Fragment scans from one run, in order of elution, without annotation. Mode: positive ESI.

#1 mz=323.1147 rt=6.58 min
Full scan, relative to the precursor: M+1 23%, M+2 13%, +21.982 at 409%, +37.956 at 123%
<x>55.0187 74.0098 76.0438 81.0376 84.0495 85.0419 92.0185 112.0414 113.0403 126.0598 129.0693 130.0547 131.0518 149.0462 160.0104 169.0645 177.0395 181.0657 185.0415 231.0505 242.0714 288.0735</x>
<abundance>2 4 9 4 4 21 18 8 9 3 6 70 28 2 10 3 100 8 8 9 2 15</abundance>

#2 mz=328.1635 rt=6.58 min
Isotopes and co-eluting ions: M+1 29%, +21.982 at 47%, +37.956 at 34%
<x>70.0678 83.0603 92.0158 98.9888 102.0576 110.0746 113.0373 116.0742 125.0756 130.0531 131.0502 138.0529 153.0706 155.0487 156.0812 169.0664 177.0414 185.0989 199.0679 283.1051 288.0712 310.0526</x>
<abundance>100 19 19 19 19 28 19 28 19 38 28 19 19 19 19 28 71 60 28 28 28 38</abundance>

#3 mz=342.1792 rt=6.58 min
<x>45.0231 57.0543 70.0667 84.0431 93.0703 95.0644 97.0367 98.9818 101.8688 102.0590 105.0450 110.0716 116.0742 130.0531 136.0621 147.0728 151.0534 181.0997 199.1135 213.1324 227.1133 245.1247</x>
<abundance>3 3 100 7 3 3 3 3 3 3 3 7 14 7 3 3 3 17 17 7 10 7</abundance>

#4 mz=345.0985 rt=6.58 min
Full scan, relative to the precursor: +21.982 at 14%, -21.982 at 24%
<x>70.0667 114.0016 124.0388 130.9377 137.0146 142.0594 143.0377 152.0344 155.0837 156.0759 163.0845 167.0495 199.0223 200.9999 209.0386 226.0724 283.0436 296.0980 300.0699 310.0551 328.0749 345.0957</x>
<abundance>14 14 21 21 14 21 14 21 14 14 14 14 100 14 21 28 59 21 21 97 35 94</abundance>

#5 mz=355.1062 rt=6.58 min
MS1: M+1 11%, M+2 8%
<x>62.9373 66.9759 84.0508 123.0266 124.0106 129.1044 130.0515 131.0470 141.0395 145.0634 181.0600 191.0270 209.0284 211.0795 226.0640 263.0387 280.0677 283.0602 285.9118 286.9107 310.0600 313.9101</x>
<abundance>4 4 13 13 100 9 17 9 9 9 9 9 65 9 9 13 13 9 9 9 9 9</abundance>

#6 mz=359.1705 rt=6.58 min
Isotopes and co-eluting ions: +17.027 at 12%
<x>70.0655 110.0731 112.0890 116.0742 124.0091 127.0907 129.0661 130.0563 134.0614 141.1063 146.0910 148.0356 155.0855 159.0802 181.0752 184.0793 187.0793 205.0891 226.1316 261.1389 341.1284 342.1129</x>
<abundance>100 6 6 6 3 8 3 6 3 6 3 3 24 6 6 6 11 6 8 6 8 6</abundance>

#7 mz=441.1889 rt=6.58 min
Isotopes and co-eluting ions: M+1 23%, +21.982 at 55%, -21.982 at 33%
<x>55.0625 69.0645 84.0456 98.0611 127.0907 128.0829 130.0547 132.9069 136.0670 144.0715 147.0813 163.0773 170.0252 189.0857 190.0551 208.0664 225.0993 238.0735 273.1167 291.1348 320.0477 359.1272</x>
<abundance>12 12 12 12 23 12 35 12 23 23 100 12 12 12 12 23 47 23 84 23 23 23</abundance>

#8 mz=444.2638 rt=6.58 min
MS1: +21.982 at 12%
<x>70.0690 84.0830 98.0291 101.1128 105.9023 116.0787 117.0589 129.1060 130.0563 147.0711 153.0706 155.1292 181.1414 183.0815 185.0912 200.1500 216.1405 217.1168 244.1729 311.1895 329.2137 432.8527</x>
<abundance>5 8 3 3 3 3 3 100 5 3 3 3 3 3 3 21 8 3 8 5 11 5</abundance>

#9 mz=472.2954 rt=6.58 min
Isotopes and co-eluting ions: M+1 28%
<x>70.0678 75.0605 78.9311 84.0817 114.0646 115.0875 116.0545 129.1076 130.0947 147.1239 183.1576 211.1551 226.1252 244.1377 245.1225 262.1482 326.1838 344.1904 357.1777 375.2465 444.2687 454.2685</x>
<abundance>17 6 6 17 6 6 6 100 6 11 30 17 28 40 11 68 28 22 11 22 11 11</abundance>

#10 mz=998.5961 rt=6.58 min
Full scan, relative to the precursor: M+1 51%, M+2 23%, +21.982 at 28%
<x>129.1028 183.1576 192.9568 207.0419 211.1449 224.2757 244.1377 254.1886 256.1710 262.1391 326.1660 346.0571 375.1975 472.2931 556.6438 562.6315 563.7888 600.4623 684.0811 690.1299 946.2640 998.5949</x>
<abundance>3 10 3 3 3 3 3 3 3 3 3 7 3 14 3 3 3 3 3 3 7 100</abundance>

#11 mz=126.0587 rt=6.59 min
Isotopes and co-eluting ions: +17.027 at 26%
<x>40.0286 40.9776 43.0424 44.0356 45.9681 46.9644 48.9448 51.9753 55.9714 61.9677 62.9116 63.8874 63.9885 69.8985 72.0438 77.0705 78.0557 81.0464 82.0617 84.8774 86.8987 108.0448</x>
<abundance>43 43 43 43 43 43 43 43 43 43 100 43 43 43 43 43 43 100 43 43 43 50</abundance>

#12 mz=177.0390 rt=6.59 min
<x>43.0194 46.0272 49.9488 55.0208 59.0545 68.0498 70.0666 71.0713 72.0831 74.0254 84.0456 85.0406 86.0297 88.0422 91.0530 92.0211 97.0491 99.0446 113.0716 114.0796 134.1004 160.0779</x>
<abundance>7 7 7 14 7 7 100 91 7 27 14 78 7 20 7 7 7 7 14 14 27 14</abundance>

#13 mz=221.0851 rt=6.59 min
<x>42.0360 51.0454 58.9983 60.0457 62.9283 70.0313 71.0701 72.0843 74.0218 78.9848 85.0263 88.0251 114.0060 120.0596 130.0674 134.0304 145.0261 151.8645 161.0609 187.0888 189.1049 204.1281</x>
<abundance>25 25 25 100 25 75 50 50 25 25 25 25 25 25 50 25 25 50 25 25 50 50</abundance>

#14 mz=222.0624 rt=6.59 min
<x>54.9885 58.9951 60.0468 61.0485 70.0643 76.0217 87.0455 88.0238 89.0300 96.9951 98.9775 116.9904 122.0636 131.0679 132.0705 132.9765 136.0834 155.9828 158.0908 186.0848 187.0849 205.1252</x>
<abundance>5 5 2 5 2 2 5 5 2 5 100 2 2 2 2 2 2 2 2 2 2 2</abundance>

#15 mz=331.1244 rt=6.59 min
<x>60.0446 70.0678 83.0129 84.0456 98.9873 126.0582 128.0383 138.0611 143.0342 144.0664 149.0718 167.0821 201.0376 208.0704 211.0753 226.0765 244.0915 257.1232 269.1156 286.1017 287.1201 313.0713</x>
<abundance>6 6 6 6 15 9 33 12 12 27 28 15 9 12 9 100 15 12 17 37 15 9</abundance>

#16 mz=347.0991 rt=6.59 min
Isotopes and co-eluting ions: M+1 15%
<x>74.0605 84.0817 112.0859 115.0317 128.0383 129.0500 130.0546 138.0545 138.9509 139.9982 154.1278 156.0811 175.1261 200.9839 218.0039 226.0829 238.0625 259.1486 287.1415 302.0669 331.1160 347.1035</x>
<abundance>33 100 67 33 67 33 33 33 33 33 33 33 67 67 67 67 67 67 67 67 100 67</abundance>

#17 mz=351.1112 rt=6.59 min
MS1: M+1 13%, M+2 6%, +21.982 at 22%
<x>58.9951 74.0073 76.0229 84.0443 101.0195 102.0036 116.0226 119.0285 130.0530 142.0342 144.0141 145.0617 162.0255 170.0343 177.0357 179.0516 181.0637 199.0836 204.0498 205.0326 222.0627 233.0649</x>
<abundance>10 14 75 29 6 8 15 100 21 10 10 8 80 6 21 70 8 8 35 28 16 10</abundance>

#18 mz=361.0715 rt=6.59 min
<x>70.0655 72.0807 76.0205 84.0830 86.1053 102.0575 112.0919 115.0890 119.0270 122.0729 130.0562 140.0847 147.1221 158.0979 162.0290 175.1242 179.0591 187.1119 204.0478 205.0286 215.1189 222.0732</x>
<abundance>100 19 39 29 19 19 19 29 39 19 19 19 19 29 29 39 19 19 19 19 48 19</abundance>

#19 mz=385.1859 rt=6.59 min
<x>68.9127 70.0655 88.0251 93.0255 116.0741 127.0859 130.0562 134.0304 135.0933 136.0637 145.0718 155.0907 198.1310 213.0913 215.1209 231.1102 250.0802 252.1068 270.1171 280.1075 288.1235 298.1181</x>
<abundance>4 72 13 4 17 4 4 96 4 100 4 8 13 13 8 8 13 8 38 8 8 31</abundance>

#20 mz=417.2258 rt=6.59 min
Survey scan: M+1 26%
<x>70.0713 88.0238 102.0618 112.0874 114.0570 115.0633 116.0514 120.0411 129.0995 133.0997 136.0653 144.0310 158.0979 173.1048 175.1224 198.9072 243.1088 252.1068 269.1387 287.1487 385.1550 417.2275</x>
<abundance>6 6 6 6 6 6 6 6 12 6 18 6 12 6 25 6 12 12 18 25 12 100</abundance>

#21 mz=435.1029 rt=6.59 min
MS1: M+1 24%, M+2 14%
<x>52.9526 60.0348 87.0927 116.0423 172.0727 201.9753 208.0704 208.1738 214.7789 247.0204 251.1081 252.1268 276.0602 280.1051 280.8654 285.9164 330.0505 348.0677 390.0800 391.1133 417.2303 435.1009</x>
<abundance>4 4 4 4 4 4 4 4 4 4 4 4 4 4 4 4 8 17 17 8 8 100</abundance>

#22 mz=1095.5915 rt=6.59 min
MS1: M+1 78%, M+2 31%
<x>60.9661 80.0273 89.8994 161.9682 185.9679 207.8272 263.0134 280.0816 328.0238 330.0530 348.0572 377.0152 391.4830 408.0295 435.1038 435.2181 449.7565 457.7856 462.2587 464.0764 476.8392 1095.5964</x>
<abundance>5 5 5 5 5 5 5 5 5 5 5 5 5 5 11 5 5 5 5 5 5 100</abundance>

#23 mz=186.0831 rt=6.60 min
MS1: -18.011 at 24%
<x>46.9365 48.9252 56.0492 81.0439 86.1001 87.9605 93.0608 95.0644 98.0638 100.9997 103.0010 105.0737 106.0773 113.1314 121.9114 122.1241 124.0137 127.0035 138.0627 145.0177 151.0672 171.0051</x>
<abundance>50 50 50 50 50 50 100 50 50 50 50 100 50 100 43 43 50 50 50 50 50 50</abundance>

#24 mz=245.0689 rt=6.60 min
<x>43.0563 56.0492 68.0532 70.0655 71.9484 80.0525 82.0541 84.0443 95.0671 96.0879 98.9789 100.0458 102.9725 114.0390 115.0543 116.0816 123.0562 124.0106 142.0376 148.0663 149.0975 170.0306</x>
<abundance>2 2 2 100 2 5 2 3 2 2 2 2 5 5 2 2 2 3 13 3 3 3</abundance>

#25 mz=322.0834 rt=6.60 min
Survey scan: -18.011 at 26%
<x>40.9137 44.0524 70.0678 74.0061 84.0456 109.0536 111.0261 113.0178 119.0285 126.0534 130.0498 132.1513 146.0705 155.0871 159.0819 176.0423 181.0694 184.0086 193.0269 231.0503 259.0377 305.0493</x>
<abundance>12 12 48 12 76 12 12 12 12 12 100 12 12 36 24 24 36 24 24 24 36 24</abundance>

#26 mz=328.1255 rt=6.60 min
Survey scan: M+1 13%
<x>57.0713 70.0655 84.0469 88.0422 98.9845 110.0730 116.0741 120.0904 124.0106 125.0723 127.0605 156.0793 185.0950 191.0580 196.0712 199.0698 208.1434 209.0588 213.1036 266.0833 283.1026 310.0623</x>
<abundance>12 100 12 12 18 18 18 12 12 6 6 18 30 12 12 12 12 12 12 18 30 12</abundance>

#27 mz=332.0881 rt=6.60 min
<x>70.0690 81.0363 106.0296 119.0454 123.0640 128.0319 136.0637 203.0352 226.0723 227.0771 229.0381 269.0464 287.1010 315.0513 324.0019</x>
<abundance>2 20 2 2 2 2 100 2 2 4 2 2 2 2 2</abundance>

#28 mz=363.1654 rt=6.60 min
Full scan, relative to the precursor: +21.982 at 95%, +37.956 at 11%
<x>44.0514 84.0456 101.0717 102.0575 106.0585 129.0660 130.0546 130.9006 136.0637 141.0761 142.0309 147.0778 148.0526 152.0308 159.0802 170.0471 171.0823 187.0792 199.0757 217.0877 257.0060 274.1185</x>
<abundance>14 14 14 100 14 43 7 7 38 14 7 7 7 7 21 14 7 28 21 86 14 14</abundance>

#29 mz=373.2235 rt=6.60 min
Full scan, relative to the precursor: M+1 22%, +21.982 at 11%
<x>70.0666 84.0817 102.0547 116.0771 129.1043 130.0498 141.1062 152.0325 158.0997 169.0992 171.0768 175.1205 187.0196 198.1270 205.0849 221.0649 232.1475 240.1487 244.0432 244.1771 328.0722 373.2263</x>
<abundance>18 34 3 7 100 3 3 3 3 3 3 5 3 3 3 3 5 9 11 5 7 9</abundance>

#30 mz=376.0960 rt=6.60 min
<x>46.0644 86.1001 99.0628 114.8780 116.0756 123.0577 129.1059 130.0915 143.9922 148.0629 151.0551 157.0430 163.0575 164.1000 175.1242 180.0817 186.0292 197.1076 201.1433 273.0655 278.8810 373.2453</x>
<abundance>33 67 33 33 33 33 100 33 33 33 67 33 33 33 67 33 33 33 33 100 67 100</abundance>

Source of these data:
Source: Homo sapiens
MS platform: ABI Sciex 6600 TripleTOF
Strain: MCF-7
Genotype: wild type
Material: breast cancer cells
Run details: chromatography: Reversed phase; ACQUITY UPLC BEH Amide (100 x 2.1mm,1.7um)
Data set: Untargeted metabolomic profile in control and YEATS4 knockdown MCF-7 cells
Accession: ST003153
